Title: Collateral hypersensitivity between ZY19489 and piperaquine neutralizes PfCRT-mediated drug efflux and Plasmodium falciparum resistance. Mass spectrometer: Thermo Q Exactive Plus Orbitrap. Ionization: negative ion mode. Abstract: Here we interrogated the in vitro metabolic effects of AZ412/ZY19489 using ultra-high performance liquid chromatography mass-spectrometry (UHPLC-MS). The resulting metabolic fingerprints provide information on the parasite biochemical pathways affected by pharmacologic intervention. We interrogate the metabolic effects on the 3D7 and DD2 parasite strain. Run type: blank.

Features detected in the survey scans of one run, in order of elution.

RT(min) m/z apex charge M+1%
1.42 273.083 6.3e4 - -
1.67 209.067 2.0e5 - -
1.68 248.187 2.3e5 - -
1.68 309.211 1.1e5 - -
1.68 199.038 7.4e4 - -
1.89 165.077 1.5e5 - -
1.90 300.127 1.4e5 - -
1.90 225.098 1.3e5 - -
2.33 285.263 9.3e4 - -
2.41 284.259 5.1e5 - -
2.41 89.024 3.0e5 - -
2.41 215.184 8.0e4 - -
2.44 241.093 5.8e4 - -
3.10 116.928 4.8e5 - -
3.40 239.033 7.4e4 - -
3.87 116.928 4.7e5 - -
4.84 116.928 4.8e5 - -
5.06 116.928 4.7e5 - -
5.76 252.145 5.6e4 - -
6.66 158.939 1.0e5 - -
6.66 207.967 6.9e4 - -
6.94 117.929 6.2e4 - -
7.00 116.929 5.0e5 - -
7.00 160.935 3.7e5 - -
7.00 232.975 9.9e4 - -
7.01 159.939 1.0e5 - -
7.12 204.942 6.4e4 - -
7.18 418.832 5.9e4 - -
7.26 264.160 2.0e5 1 16
7.27 249.978 2.4e5 - -
7.27 324.182 5.7e4 - -
7.29 202.145 6.0e4 - -
7.30 155.002 1.9e5 - -
7.30 291.989 1.3e5 - -
7.30 251.974 5.8e4 - -
7.31 263.994 8.0e4 - -
7.31 104.021 6.4e4 - -
7.33 115.921 6.5e4 - -
7.37 105.017 1.3e5 - -
7.44 304.230 2.8e5 1 14
7.44 202.987 1.9e5 - -
7.44 290.214 1.6e5 1 12
7.44 234.976 9.9e4 - -
7.44 303.234 7.5e4 - -
7.44 299.006 6.9e4 - -
7.45 130.944 1.2e5 - -
7.46 100.934 1.4e5 - -
7.49 218.103 3.3e5 1 11
7.49 173.101 1.7e5 - -
7.49 208.075 1.2e5 - -
7.51 204.124 1.0e5 - -
7.52 238.107 1.5e5 - -
7.52 218.101 9.7e4 - -
7.52 119.035 8.1e4 - -
7.52 285.255 8.0e4 - -
7.52 310.218 7.7e4 - -
7.53 96.970 4.2e5 - -
7.53 172.134 1.8e5 - -
7.53 296.187 9.2e4 - -
7.53 289.213 8.7e4 - -
7.54 310.202 2.8e5 1 15
7.54 128.018 1.2e5 - -
7.54 173.022 9.9e4 - -
7.54 172.025 8.4e4 - -
7.54 155.014 7.8e4 - -
7.55 111.004 4.6e5 - -
7.55 131.010 3.1e5 - -
7.55 129.015 2.6e5 - -
7.55 175.017 2.2e5 - -
7.55 110.008 2.2e5 - -
7.55 85.008 1.9e5 - -
7.55 156.010 1.9e5 - -
7.55 108.012 1.8e5 - -
7.55 130.014 1.4e5 - -
7.55 107.013 1.1e5 - -
7.55 167.014 1.0e5 - -
7.55 345.276 9.8e4 - -
7.55 177.013 9.3e4 - -
7.55 189.033 6.3e4 - -
7.55 106.016 6.0e4 - -
7.56 109.008 3.6e5 1 5
7.56 121.011 2.3e5 - -
7.56 101.005 2.1e5 - -
7.56 174.021 1.7e5 - -
7.56 125.023 1.0e5 - -
7.56 123.007 8.1e4 - -
7.56 176.017 6.4e4 - -
7.56 127.019 6.1e4 - -
7.56 120.027 5.7e4 - -
7.56 120.015 5.7e4 - -
7.57 219.087 1.4e5 - -
7.57 188.037 6.2e4 - -
7.58 135.030 5.8e4 - -
7.59 228.197 8.3e4 - -
7.59 258.207 7.4e4 - -
7.59 178.973 6.3e4 - -
7.60 105.019 2.5e5 - -
7.60 242.213 7.0e4 - -
7.62 142.979 6.7e4 - -
7.63 320.244 6.8e4 - -
7.64 272.223 7.6e4 - -
7.66 171.027 6.4e4 - -
7.67 334.260 6.0e4 - -
7.69 153.018 1.0e5 - -
7.69 111.020 5.6e4 - -
7.70 161.026 5.4e4 - -
7.74 154.015 4.0e5 - -
7.74 197.808 2.3e5 - -
7.74 199.805 1.1e5 - -
7.74 92.928 7.2e4 - -
7.74 167.031 6.7e4 - -
7.74 134.895 5.4e4 - -
7.75 195.811 1.8e5 - -
7.75 208.075 1.2e5 - -
7.75 116.972 1.1e5 - -
7.75 211.074 7.9e4 - -
7.76 264.137 7.2e4 - -
7.79 198.022 1.0e5 - -
7.83 88.040 7.7e4 - -
7.85 219.087 1.9e5 - -
7.89 173.026 1.4e5 - -
7.91 157.012 1.4e5 - -
7.91 181.030 9.5e4 - -
7.91 132.035 6.7e4 - -
7.92 135.027 4.7e5 - -
7.92 171.027 4.5e5 - -
7.92 115.021 3.5e5 - -
7.92 133.031 2.9e5 - -
7.92 137.023 1.4e5 - -
7.92 190.053 1.2e5 - -
7.92 201.038 1.2e5 - -
7.92 134.031 1.2e5 - -
7.92 114.024 9.7e4 - -
7.92 179.034 7.6e4 - -
7.92 187.042 7.3e4 - -
7.93 119.035 3.7e5 1 6
7.94 189.058 8.2e4 - -
7.98 318.246 5.6e4 - -
7.98 165.018 5.4e4 - -
7.99 94.981 1.5e5 - -
8.00 117.019 8.5e4 - -
8.00 281.041 5.7e4 - -
8.00 227.030 5.7e4 - -
8.01 218.103 1.0e5 - -
8.02 219.087 2.4e5 - -
8.03 128.035 3.3e5 - -
8.12 158.082 1.6e5 - -
8.15 219.087 2.6e5 - -
8.19 199.018 1.0e5 - -
8.19 149.043 7.7e4 - -
8.20 223.020 1.8e5 - -
8.20 235.119 7.8e4 - -
8.21 185.043 1.0e5 - -
8.21 133.051 8.2e4 - -
8.23 203.037 5.6e4 - -
8.25 174.045 1.1e5 - -
8.26 175.097 1.9e5 - -
8.26 205.072 6.3e4 - -
8.29 133.009 6.6e4 - -
8.30 176.037 4.0e5 - -
8.34 150.056 8.0e4 - -
8.34 204.124 6.3e4 - -
8.36 173.026 1.4e5 - -
8.36 119.016 7.6e4 - -
8.40 217.003 4.7e5 - -
8.41 99.045 1.2e5 - -
8.41 205.071 6.2e4 - -
8.43 219.087 2.9e5 1 11
8.43 159.011 1.4e5 - -
8.43 205.052 7.5e4 - -
8.44 218.103 9.8e4 - -
8.44 146.027 8.4e4 - -
8.47 205.071 6.3e4 - -
8.52 219.087 2.8e5 - -
8.52 119.035 2.0e5 - -
8.52 151.020 1.7e5 - -
8.52 161.026 8.0e4 - -
8.55 196.026 1.2e5 - -
8.62 127.001 3.6e5 - -
8.62 209.004 6.9e4 - -
8.62 205.072 6.8e4 - -
8.64 119.035 1.9e5 - -
8.65 151.023 1.7e5 - -
8.65 197.022 1.3e5 - -
8.65 150.023 1.3e5 - -
8.65 132.013 5.4e4 - -
8.72 205.071 6.0e4 - -
8.74 175.042 4.4e5 - -
8.78 205.071 6.3e4 - -
8.82 306.192 8.1e4 - -
8.87 204.124 6.9e4 - -
8.89 159.066 1.5e5 - -
8.92 191.037 6.1e4 - -
8.96 205.072 7.2e4 - -
9.01 205.072 7.3e4 - -
9.01 204.124 7.1e4 - -
9.09 219.087 3.2e5 - -
9.09 119.035 1.5e5 - -
9.10 204.124 6.9e4 - -
9.10 195.027 5.5e4 - -
